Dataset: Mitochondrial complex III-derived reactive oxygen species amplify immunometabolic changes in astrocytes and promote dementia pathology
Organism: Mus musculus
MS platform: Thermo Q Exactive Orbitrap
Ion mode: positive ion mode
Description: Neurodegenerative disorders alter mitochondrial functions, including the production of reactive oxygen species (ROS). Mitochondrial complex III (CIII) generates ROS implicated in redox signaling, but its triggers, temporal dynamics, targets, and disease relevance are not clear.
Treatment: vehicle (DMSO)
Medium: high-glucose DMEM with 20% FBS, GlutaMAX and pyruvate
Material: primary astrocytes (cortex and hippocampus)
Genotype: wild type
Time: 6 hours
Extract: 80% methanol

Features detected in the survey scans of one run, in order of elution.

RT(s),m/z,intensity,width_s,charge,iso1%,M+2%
628,130.031,1.7e5,14,-,-,-
628,130.034,1.6e5,19,-,-,-
628,79.672,1.5e5,19,-,-,-
628,78.784,1.5e5,16,-,-,-
628,79.005,1.5e5,20,-,-,-
628,130.068,1.4e5,5,-,-,-
628,341.044,1.4e5,12,-,-,-
628,549.064,9.8e4,16,-,-,-
629,127.021,4.1e5,13,-,-,-
629,147.121,3.9e5,14,-,-,-
629,626.079,3.3e5,9,-,-,-
629,79.450,2.8e5,20,-,-,-
629,324.527,2.6e5,6,-,-,-
629,574.558,2.5e5,5,-,-,-
629,266.020,2.4e5,16,-,-,-
629,147.043,2.3e5,13,-,-,-
629,789.071,2.2e5,8,-,-,-
629,603.063,2.2e5,16,-,-,-
629,872.074,2.1e5,7,-,-,-
629,224.994,2.1e5,9,-,-,-
629,172.073,2.0e5,16,-,-,-
629,79.671,6.8e4,16,-,-,-
630,607.058,4.3e5,20,-,-,-
630,662.059,4.3e5,13,-,-,-
630,192.123,3.8e5,20,-,-,-
630,339.047,3.5e5,11,-,-,-
630,293.145,3.5e5,7,-,-,-
630,783.079,3.3e5,9,-,-,-
630,787.073,2.8e5,8,-,-,-
630,664.056,2.4e5,8,-,-,-
630,74.023,2.3e5,8,-,-,-
630,315.114,1.8e5,12,-,-,-
631,154.980,3.9e5,25,-,-,-
631,94.045,2.9e5,11,-,-,-
631,85.052,2.6e5,13,-,-,-
631,112.039,2.6e5,15,-,-,-
631,877.067,2.1e5,8,-,-,-
631,712.565,1.8e5,12,-,-,-
631,79.449,1.1e5,20,-,-,-
631,114.558,1.0e5,12,-,-,-
631,82.065,9.8e4,14,-,-,-
631,102.078,9.7e4,14,-,-,-
631,80.049,9.6e4,19,-,-,-
631,553.556,8.6e4,12,-,-,-
631,215.102,7.9e4,9,-,-,-
631,384.088,6.7e4,12,-,-,-
631,78.783,5.8e4,12,-,-,-
632,344.041,3.2e5,20,-,-,-
632,229.066,2.7e5,12,-,-,-
632,128.070,2.7e5,41,-,-,-
632,332.094,2.4e5,6,-,-,-
632,875.070,2.2e5,15,-,-,-
632,85.028,2.1e5,12,-,-,-
632,294.987,1.8e5,11,-,-,-
632,88.063,8.7e4,13,-,-,-
634,151.047,2.4e5,6,-,-,-
634,201.015,2.3e5,11,-,-,-
634,268.017,2.1e5,4,-,-,-
634,419.551,1.9e5,9,-,-,-
635,169.985,3.8e5,16,-,-,-
635,605.060,3.7e5,23,-,-,-
635,420.001,1.6e5,15,-,-,-
636,87.044,2.7e5,8,-,-,-
636,232.042,2.1e5,12,-,-,-
636,105.090,6.2e4,6,-,-,-
637,86.060,3.6e5,27,-,-,-
637,146.980,3.0e5,14,-,-,-
637,198.004,2.7e5,26,-,-,-
637,397.044,2.0e5,19,-,-,-
637,130.038,1.8e5,8,-,-,-
637,333.085,1.7e5,16,-,-,-
637,876.070,1.4e5,8,-,-,-
638,873.073,2.2e5,20,-,-,-
638,609.054,1.7e5,11,-,-,-
638,606.061,1.6e5,7,-,-,-
638,445.053,1.4e5,11,-,-,-
638,418.553,1.3e5,18,-,-,-
638,337.050,9.9e4,19,-,-,-
638,319.132,9.6e4,26,-,-,-
638,611.051,6.8e4,11,-,-,-
639,200.962,1.4e5,17,-,-,-
639,246.976,1.3e5,14,-,-,-
639,289.040,1.1e5,14,-,-,-
639,713.564,9.0e4,20,-,-,-
641,170.993,9.0e4,8,-,-,-
641,558.048,7.1e4,7,-,-,-
641,291.926,6.3e4,9,-,-,-
641,294.118,3.8e4,6,-,-,-
642,229.227,6.7e4,13,-,-,-
642,122.060,6.1e4,6,-,-,-
643,184.030,3.0e5,34,-,-,-
643,718.022,7.3e4,5,-,-,-
644,168.043,2.0e5,13,-,-,-
644,364.059,1.2e5,8,-,-,-
644,197.007,9.5e4,14,-,-,-
644,183.033,7.5e4,24,-,-,-
644,289.929,7.1e4,12,-,-,-
644,203.006,5.3e4,7,-,-,-
644,166.107,5.1e4,11,-,-,-
644,94.052,4.9e4,8,-,-,-
